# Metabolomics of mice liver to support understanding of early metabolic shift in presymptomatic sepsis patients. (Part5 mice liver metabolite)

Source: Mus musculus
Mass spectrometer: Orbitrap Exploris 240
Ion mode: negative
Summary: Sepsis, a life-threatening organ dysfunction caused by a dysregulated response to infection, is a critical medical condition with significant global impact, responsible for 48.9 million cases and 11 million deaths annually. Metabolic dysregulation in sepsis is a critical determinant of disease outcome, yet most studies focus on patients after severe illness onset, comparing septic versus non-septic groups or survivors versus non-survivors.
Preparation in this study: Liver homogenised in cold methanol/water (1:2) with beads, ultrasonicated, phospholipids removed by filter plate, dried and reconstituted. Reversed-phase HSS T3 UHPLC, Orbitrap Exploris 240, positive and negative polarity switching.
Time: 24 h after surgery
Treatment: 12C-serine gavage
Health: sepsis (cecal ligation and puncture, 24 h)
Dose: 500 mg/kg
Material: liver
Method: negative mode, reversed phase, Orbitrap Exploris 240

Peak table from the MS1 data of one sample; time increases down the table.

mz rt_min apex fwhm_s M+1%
334.010 8.11 1.4e5 3 -
227.165 8.11 1.3e5 3 -
362.049 8.11 9.7e4 3 -
299.150 8.11 9.6e4 3 -
489.955 8.11 7.2e4 3 -
479.926 8.11 5.8e4 3 -
346.054 8.12 1.9e5 4 -
336.025 8.12 1.3e5 4 -
462.889 8.12 8.2e4 9 -
338.022 8.12 5.4e4 3 -
309.857 8.12 3.8e4 33 -
529.802 8.14 1.6e5 4 -
411.306 8.14 1.1e5 3 -
174.908 8.15 7.6e4 48 -
128.878 8.16 1.4e5 125 -
462.805 8.16 9.0e4 78 -
622.761 8.16 5.6e4 73 -
670.780 8.17 6.9e4 61 -
206.855 8.17 6.7e4 11 -
548.798 8.17 5.2e4 34 -
576.862 8.17 4.3e4 40 -
237.930 8.17 3.9e4 28 -
586.817 8.19 5.2e4 39 -
295.137 8.19 5.0e4 6 -
523.774 8.19 4.6e4 68 -
474.835 8.20 1.3e5 75 -
514.893 8.20 5.4e4 42 -
544.818 8.20 4.3e4 73 -
358.841 8.20 4.1e4 51 -
669.749 8.20 4.0e4 37 -
143.932 8.20 4.0e4 55 -
624.754 8.20 4.0e4 42 -
219.951 8.21 7.5e4 34 -
477.778 8.21 4.5e4 13 -
524.849 8.22 1.0e5 63 -
620.763 8.22 9.5e4 71 -
125.899 8.22 6.7e4 53 -
310.931 8.23 1.0e5 65 -
270.971 8.23 4.3e4 45 -
223.900 8.24 7.8e4 9 -
471.837 8.24 6.6e4 61 -
191.932 8.24 4.7e4 11 -
175.962 8.24 4.0e4 7 -
394.818 8.24 3.9e4 38 -
209.919 8.26 4.3e4 17 -
214.867 8.27 1.1e5 43 -
145.923 8.27 6.8e4 16 -
237.873 8.27 5.5e4 10 -
283.856 8.27 5.3e4 5 -
147.947 8.27 5.0e4 20 -
556.764 8.27 4.8e4 38 -
342.854 8.27 3.8e4 19 -
470.979 8.28 3.0e5 3 -
456.006 8.28 2.0e5 3 -
525.989 8.28 1.8e5 3 -
437.943 8.28 8.8e4 3 -
102.934 8.28 7.9e4 22 -
429.048 8.28 5.9e4 3 -
472.976 8.28 5.7e4 3 -
274.859 8.28 4.0e4 59 -
542.822 8.29 8.9e4 77 -
533.774 8.29 8.0e4 64 -
521.999 8.29 6.6e4 3 -
256.867 8.29 4.4e4 41 -
164.836 8.30 6.0e4 51 -
738.767 8.30 4.2e4 63 -
187.889 8.30 4.1e4 28 -
187.861 8.31 9.9e4 60 -
237.931 8.32 5.0e4 32 -
271.893 8.33 7.9e4 61 -
316.801 8.33 7.7e4 30 -
219.951 8.33 7.5e4 7 -
478.777 8.33 5.7e4 36 -
538.826 8.33 3.8e4 6 -
540.821 8.34 2.3e5 78 -
470.838 8.34 8.0e4 53 -
488.829 8.34 6.3e4 68 -
604.793 8.34 5.0e4 11 -
343.212 8.34 4.7e4 3 -
159.008 8.34 4.0e4 26 -
93.909 8.35 4.8e4 41 -
227.901 8.35 4.0e4 59 -
104.929 8.35 4.0e4 66 -
205.014 8.37 7.9e4 21 -
446.906 8.37 6.1e4 48 -
207.968 8.37 4.6e4 59 -
378.918 8.38 1.1e5 68 -
102.933 8.38 6.8e4 5 -
349.867 8.38 5.8e4 25 -
212.921 8.38 4.7e4 25 -
238.858 8.38 4.1e4 59 -
160.977 8.38 4.1e4 50 -
216.883 8.39 7.4e4 59 -
178.911 8.39 5.5e4 45 -
204.018 8.39 5.3e4 36 -
136.984 8.39 4.2e4 44 -
556.816 8.39 4.2e4 60 -
616.768 8.39 4.0e4 16 -
289.895 8.39 3.8e4 60 -
440.886 8.40 6.6e4 66 -
343.260 8.41 2.8e5 3 17
608.809 8.41 1.2e5 78 -
437.222 8.41 5.3e4 3 -
617.767 8.41 4.8e4 57 -
188.888 8.41 3.9e4 55 -
170.910 8.42 7.8e4 46 -
250.884 8.42 5.5e4 51 -
654.805 8.42 4.2e4 41 -
426.829 8.42 4.1e4 75 -
328.213 8.43 2.0e5 3 -
589.761 8.43 6.2e4 43 -
224.909 8.43 4.7e4 56 -
289.934 8.44 2.1e5 54 -
279.905 8.44 1.7e5 53 -
439.888 8.44 6.7e4 28 -
184.856 8.44 5.4e4 9 -
593.795 8.44 5.3e4 58 -
171.879 8.44 4.3e4 51 -
171.947 8.44 4.0e4 8 -
158.939 8.44 3.8e4 27 -
131.952 8.45 7.6e4 31 -
226.900 8.45 7.3e4 39 -
511.793 8.45 6.5e4 24 -
362.941 8.45 5.3e4 63 -
269.877 8.45 4.2e4 26 -
103.920 8.45 4.1e4 60 -
207.931 8.46 4.7e4 36 -
346.863 8.46 3.9e4 40 -
349.836 8.48 2.1e5 61 -
299.234 8.48 8.7e4 3 -
554.719 8.48 8.0e4 71 -
325.833 8.48 7.1e4 50 -
497.849 8.48 5.1e4 59 -
257.919 8.48 4.7e4 41 -
171.886 8.48 4.3e4 41 -
235.858 8.49 5.9e4 52 -
526.851 8.49 5.8e4 24 -
339.807 8.49 5.5e4 29 -
191.860 8.49 5.1e4 54 -
660.824 8.49 5.0e4 47 -
160.893 8.49 4.7e4 60 -
129.867 8.50 1.4e5 43 -
223.901 8.50 1.2e5 23 -
150.877 8.50 1.2e5 46 -
238.937 8.50 1.1e5 46 -
163.847 8.50 1.0e5 43 -
387.286 8.50 9.3e4 3 -
233.861 8.50 8.4e4 55 -
293.885 8.50 8.2e4 47 -
281.903 8.50 6.9e4 25 -
157.899 8.51 2.0e5 57 -
228.846 8.51 1.7e5 42 -
230.843 8.51 1.1e5 42 -
247.902 8.51 8.7e4 34 -
216.864 8.51 8.5e4 47 -
121.905 8.51 6.8e4 13 -
411.078 8.51 5.2e4 3 -
165.933 8.51 5.1e4 37 -
489.825 8.51 4.9e4 49 -
295.882 8.51 4.3e4 56 -
458.862 8.51 4.1e4 61 -
517.968 8.52 2.1e5 3 39
333.135 8.52 2.0e5 3 -
350.125 8.52 1.7e5 3 -
253.919 8.52 1.5e5 63 -
185.845 8.52 1.3e5 51 -
401.123 8.52 9.3e4 3 -
507.939 8.52 8.0e4 3 -
524.775 8.52 5.2e4 62 -
479.065 8.52 4.6e4 3 -
183.848 8.53 2.1e5 57 -
162.839 8.53 1.7e5 57 -
161.850 8.53 9.4e4 49 -
220.896 8.53 8.4e4 61 -
151.884 8.53 7.5e4 19 -
102.934 8.53 7.2e4 9 -
324.835 8.53 5.3e4 57 -
310.857 8.53 5.3e4 45 -
165.844 8.53 4.3e4 41 -
141.868 8.53 4.2e4 22 -
176.909 8.54 9.2e4 45 -
229.874 8.54 8.9e4 64 -
199.887 8.54 5.9e4 15 -
263.866 8.54 4.2e4 49 -
352.853 8.55 2.5e5 12 -
101.934 8.55 2.4e5 3 -
529.803 8.55 2.0e5 3 -
98.939 8.55 1.0e5 6 -
172.894 8.55 5.3e4 39 -
302.912 8.55 5.3e4 47 -
498.785 8.55 5.3e4 16 -
205.883 8.55 4.1e4 56 -
309.153 8.55 4.0e4 13 -
142.929 8.55 4.0e4 11 -
245.887 8.56 7.5e4 45 -
382.130 8.56 5.3e4 8 -
222.901 8.56 4.6e4 44 -
579.058 8.56 4.3e4 4 -
541.824 8.56 4.1e4 70 -
243.890 8.57 1.8e5 57 -
